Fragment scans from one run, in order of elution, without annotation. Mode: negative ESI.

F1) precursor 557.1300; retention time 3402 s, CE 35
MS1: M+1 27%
strong (>30%): 513.0984
medium (5-30%): 349.2141
weak (<5%): 163.0732 469.2579 471.2276

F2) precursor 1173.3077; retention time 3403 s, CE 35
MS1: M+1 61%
strong (>30%): 993.3748 1132.7263

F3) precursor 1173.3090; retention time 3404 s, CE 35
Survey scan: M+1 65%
strong (>30%): 659.2815

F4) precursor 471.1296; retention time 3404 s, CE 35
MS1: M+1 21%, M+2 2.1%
strong (>30%): 163.0255 307.1171 427.2104
medium (5-30%): 145.0338 325.2214
weak (<5%): 350.2613

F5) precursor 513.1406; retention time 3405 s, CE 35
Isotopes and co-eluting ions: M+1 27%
strong (>30%): 162.9826 349.2220 469.2162
weak (<5%): 325.1603

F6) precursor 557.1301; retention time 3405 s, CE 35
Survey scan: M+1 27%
strong (>30%): 513.1638 514.1862
weak (<5%): 349.1727 471.1299

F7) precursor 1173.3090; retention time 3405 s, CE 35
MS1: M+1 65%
strong (>30%): 693.1232 996.5938 1129.7107 1131.4115
medium (5-30%): 367.2603 1157.1721 1157.7728

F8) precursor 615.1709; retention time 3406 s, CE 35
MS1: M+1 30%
strong (>30%): 427.2392 469.1719 471.1868
medium (5-30%): 307.1011 325.1626 349.2068 425.1686 451.1808 509.1868 513.1017 553.1951 571.1221
weak (<5%): 389.2869

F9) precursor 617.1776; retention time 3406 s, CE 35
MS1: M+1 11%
strong (>30%): 429.1291 470.2606 471.1417 473.2177
medium (5-30%): 307.1683 308.1809 309.2322 350.1463 425.0951 426.1718 427.2512 428.3349 451.1983 452.2783 453.2272 469.2949 472.1388 511.2136 514.1583 515.2802 555.0822
weak (<5%): 349.0658

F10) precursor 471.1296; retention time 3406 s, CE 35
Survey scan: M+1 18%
strong (>30%): 163.0036 307.0997
medium (5-30%): 145.0660 325.2538 427.2301

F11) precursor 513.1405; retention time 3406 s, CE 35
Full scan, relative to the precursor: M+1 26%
strong (>30%): 163.0620 349.2076 469.1459
weak (<5%): 325.1279 367.0989

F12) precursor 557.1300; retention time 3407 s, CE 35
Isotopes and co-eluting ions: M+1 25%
strong (>30%): 513.1584 514.1463
weak (<5%): 349.1508

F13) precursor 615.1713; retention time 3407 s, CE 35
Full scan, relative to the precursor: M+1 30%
strong (>30%): 427.2190 469.2731 471.0959
medium (5-30%): 307.0846 325.1129 349.1917 425.2130 451.2476 509.2182 513.0677 553.2312 571.1733
weak (<5%): 389.0993

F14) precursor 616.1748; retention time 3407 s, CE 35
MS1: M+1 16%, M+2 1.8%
strong (>30%): 428.2356 469.1479 470.1465 471.3013 472.1859 514.1605
medium (5-30%): 307.1841 308.2120 325.1793 326.1910 349.1925 350.2579 426.1886 427.2368 451.3097 452.1519 510.2022 513.1850 554.1614 572.1154
weak (<5%): 390.2397 425.0052

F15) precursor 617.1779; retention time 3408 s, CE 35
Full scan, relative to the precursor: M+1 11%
strong (>30%): 429.1585 470.1705 471.1873 472.2266 473.2420
medium (5-30%): 307.0337 308.1388 309.1482 326.2903 350.1795 426.2673 427.1898 428.2155 452.3225 453.1760 469.3111 509.2564 511.1469 514.1780 515.1993 555.2247 573.2139

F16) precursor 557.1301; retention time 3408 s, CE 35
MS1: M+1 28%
strong (>30%): 513.1223
medium (5-30%): 514.1619

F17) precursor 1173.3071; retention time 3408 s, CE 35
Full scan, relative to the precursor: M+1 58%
strong (>30%): 340.9857 1045.4529 1157.6670
medium (5-30%): 1077.4471 1130.9073

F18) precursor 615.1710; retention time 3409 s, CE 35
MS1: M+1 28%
strong (>30%): 427.2759 469.2406 471.1812
medium (5-30%): 307.0889 325.1677 349.1645 389.1589 425.1531 451.2333 509.2359 513.0726 553.1494
weak (<5%): 571.1653

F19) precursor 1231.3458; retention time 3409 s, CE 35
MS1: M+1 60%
strong (>30%): 548.8817 635.1288 1067.1833 1069.0430 1186.9243 1211.7639
medium (5-30%): 1212.8354

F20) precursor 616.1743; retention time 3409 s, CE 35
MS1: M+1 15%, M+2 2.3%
strong (>30%): 428.2863 469.1423 470.2072 471.3366 472.2498
medium (5-30%): 307.1909 308.1896 325.2226 349.1492 350.2552 425.1516 426.2083 427.2204 451.1829 452.1976 510.2423 513.1811 514.1707 554.1452
weak (<5%): 389.1968 390.2487 572.2418

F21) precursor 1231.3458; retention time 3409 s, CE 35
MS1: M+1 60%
strong (>30%): 704.7084 1129.7310 1188.2317 1211.7458

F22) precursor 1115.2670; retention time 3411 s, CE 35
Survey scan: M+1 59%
strong (>30%): 1071.9789

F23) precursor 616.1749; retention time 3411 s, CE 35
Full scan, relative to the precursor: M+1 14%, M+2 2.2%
strong (>30%): 428.2355 469.2752 470.2305 471.1773 472.1817
medium (5-30%): 307.1891 308.1467 325.1169 349.0833 350.2070 390.2490 425.1171 426.1954 427.2485 451.1369 452.1749 510.2612 513.0641 514.1926 553.3157 554.1740 572.1434

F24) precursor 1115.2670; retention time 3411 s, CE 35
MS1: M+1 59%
strong (>30%): 1072.1578

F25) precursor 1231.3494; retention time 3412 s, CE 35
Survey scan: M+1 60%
strong (>30%): 779.1417 1211.8376

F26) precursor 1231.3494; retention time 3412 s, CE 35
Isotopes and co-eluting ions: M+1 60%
strong (>30%): 463.5613 1052.3853 1212.0568 1214.2679
medium (5-30%): 986.0464 1003.7490

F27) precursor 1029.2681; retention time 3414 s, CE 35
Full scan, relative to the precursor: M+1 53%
strong (>30%): 515.4733 969.5729 985.2253

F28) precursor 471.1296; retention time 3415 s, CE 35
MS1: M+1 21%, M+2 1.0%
strong (>30%): 162.9824 307.1230 427.1438
medium (5-30%): 145.0290 325.2198
weak (<5%): 350.1941

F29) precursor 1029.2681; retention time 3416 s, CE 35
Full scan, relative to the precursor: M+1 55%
strong (>30%): 985.2083
medium (5-30%): 587.3182 983.0242

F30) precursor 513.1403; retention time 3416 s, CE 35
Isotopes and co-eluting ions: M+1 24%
strong (>30%): 162.9832 349.1616 350.2385 470.2134
medium (5-30%): 164.0872 325.2260 469.1907
weak (<5%): 326.2636

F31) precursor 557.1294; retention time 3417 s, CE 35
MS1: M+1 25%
strong (>30%): 515.2263
medium (5-30%): 513.1149 514.3343

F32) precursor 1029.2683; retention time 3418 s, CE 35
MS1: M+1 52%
strong (>30%): 985.0674
medium (5-30%): 340.8305

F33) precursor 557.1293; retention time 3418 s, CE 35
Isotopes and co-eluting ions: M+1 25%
strong (>30%): 514.2021 515.2197
medium (5-30%): 513.3068

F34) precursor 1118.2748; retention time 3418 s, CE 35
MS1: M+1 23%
strong (>30%): 409.4258 439.7475

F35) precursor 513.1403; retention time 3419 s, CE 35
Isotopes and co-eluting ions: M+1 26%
strong (>30%): 163.0263 349.1260 350.1943
medium (5-30%): 164.0142 325.0376 469.2108 470.2320

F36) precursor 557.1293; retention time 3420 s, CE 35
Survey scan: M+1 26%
strong (>30%): 514.1559 515.1592
medium (5-30%): 513.1069
weak (<5%): 473.2432

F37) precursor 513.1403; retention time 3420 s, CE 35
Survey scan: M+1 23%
strong (>30%): 162.9927 349.1172 350.2073 470.1887
medium (5-30%): 164.0313 325.1766 469.1680
weak (<5%): 326.2274

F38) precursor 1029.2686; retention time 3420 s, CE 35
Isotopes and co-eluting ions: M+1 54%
strong (>30%): 986.2365

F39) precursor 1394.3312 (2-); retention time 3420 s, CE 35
strong (>30%): 1256.2151

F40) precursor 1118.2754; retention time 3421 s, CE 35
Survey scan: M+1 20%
strong (>30%): 1100.3867

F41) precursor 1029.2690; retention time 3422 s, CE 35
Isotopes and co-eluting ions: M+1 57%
strong (>30%): 578.3558 986.4174 988.5006
medium (5-30%): 985.6528

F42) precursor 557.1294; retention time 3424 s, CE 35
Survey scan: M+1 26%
strong (>30%): 513.1175
weak (<5%): 471.2150

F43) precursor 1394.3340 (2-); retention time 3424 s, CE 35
strong (>30%): 1395.3104

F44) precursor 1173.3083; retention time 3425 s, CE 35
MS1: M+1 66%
strong (>30%): 528.8120 1128.9891 1129.6177
medium (5-30%): 506.3619 563.4198 612.9723 691.1666 901.0475 1041.9794

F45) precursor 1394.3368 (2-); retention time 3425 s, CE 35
strong (>30%): 1061.9985

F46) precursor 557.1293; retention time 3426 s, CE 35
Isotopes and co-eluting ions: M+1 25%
strong (>30%): 513.1352
weak (<5%): 471.3104

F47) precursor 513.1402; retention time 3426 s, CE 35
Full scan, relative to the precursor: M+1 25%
strong (>30%): 163.0784 349.2078 469.1976
weak (<5%): 325.1864

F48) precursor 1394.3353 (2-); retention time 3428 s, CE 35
strong (>30%): 1374.9771

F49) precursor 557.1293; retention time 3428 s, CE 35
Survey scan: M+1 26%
strong (>30%): 513.0974

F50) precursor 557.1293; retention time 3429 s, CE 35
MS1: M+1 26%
strong (>30%): 513.1374
medium (5-30%): 514.0990

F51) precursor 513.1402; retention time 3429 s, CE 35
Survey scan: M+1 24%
strong (>30%): 163.0670 349.1378 469.1583
medium (5-30%): 325.1870

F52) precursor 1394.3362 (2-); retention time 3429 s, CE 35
strong (>30%): 1376.9136

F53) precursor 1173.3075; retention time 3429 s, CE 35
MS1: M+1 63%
strong (>30%): 1084.5764 1087.2246 1129.0897 1153.6101
medium (5-30%): 733.0508

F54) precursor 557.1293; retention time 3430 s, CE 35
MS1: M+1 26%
strong (>30%): 513.1762
weak (<5%): 514.1119

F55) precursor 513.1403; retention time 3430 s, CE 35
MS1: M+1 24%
strong (>30%): 163.0826 349.1258 469.2012
medium (5-30%): 325.1740
weak (<5%): 367.1287

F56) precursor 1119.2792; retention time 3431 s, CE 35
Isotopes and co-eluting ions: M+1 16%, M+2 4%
strong (>30%): 846.4275 1101.3508
medium (5-30%): 828.3617 933.2838 990.4377 1057.5474
weak (<5%): 596.2105 946.3867 957.4518 1026.3300 1102.0210

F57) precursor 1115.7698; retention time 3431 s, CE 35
strong (>30%): 513.2043 557.2317 1058.0656
medium (5-30%): 471.1009

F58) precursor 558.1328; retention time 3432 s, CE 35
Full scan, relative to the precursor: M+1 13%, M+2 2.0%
strong (>30%): 513.1158
medium (5-30%): 514.1256

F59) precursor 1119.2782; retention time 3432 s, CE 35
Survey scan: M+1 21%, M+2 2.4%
strong (>30%): 846.3135 1101.3949
medium (5-30%): 990.4417
weak (<5%): 946.6246 972.5052

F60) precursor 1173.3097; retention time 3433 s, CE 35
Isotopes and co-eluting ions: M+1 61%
strong (>30%): 569.0708 614.9978 1084.6323 1085.2683 1086.8235
medium (5-30%): 527.0285 571.1709 1042.7965 1129.4784

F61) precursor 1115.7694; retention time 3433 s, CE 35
strong (>30%): 556.9877
medium (5-30%): 1097.4838

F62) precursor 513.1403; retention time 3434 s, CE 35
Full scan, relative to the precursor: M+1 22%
strong (>30%): 163.0509 350.1155 351.2371 471.1320
medium (5-30%): 163.9694 165.0450 326.1584 327.1462 349.0991
weak (<5%): 369.2817

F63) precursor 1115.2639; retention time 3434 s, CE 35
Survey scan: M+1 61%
strong (>30%): 846.4371

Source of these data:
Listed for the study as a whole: Petroselinum crispum, blank sample
Acquired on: LTQ-FT (Thermo Fisher Scientific)
Run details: organism: Petroselinum crispum; treatment: greenhouse grown; cultivar: Paramount
Study: LC-MS analysis of parsley
Accession: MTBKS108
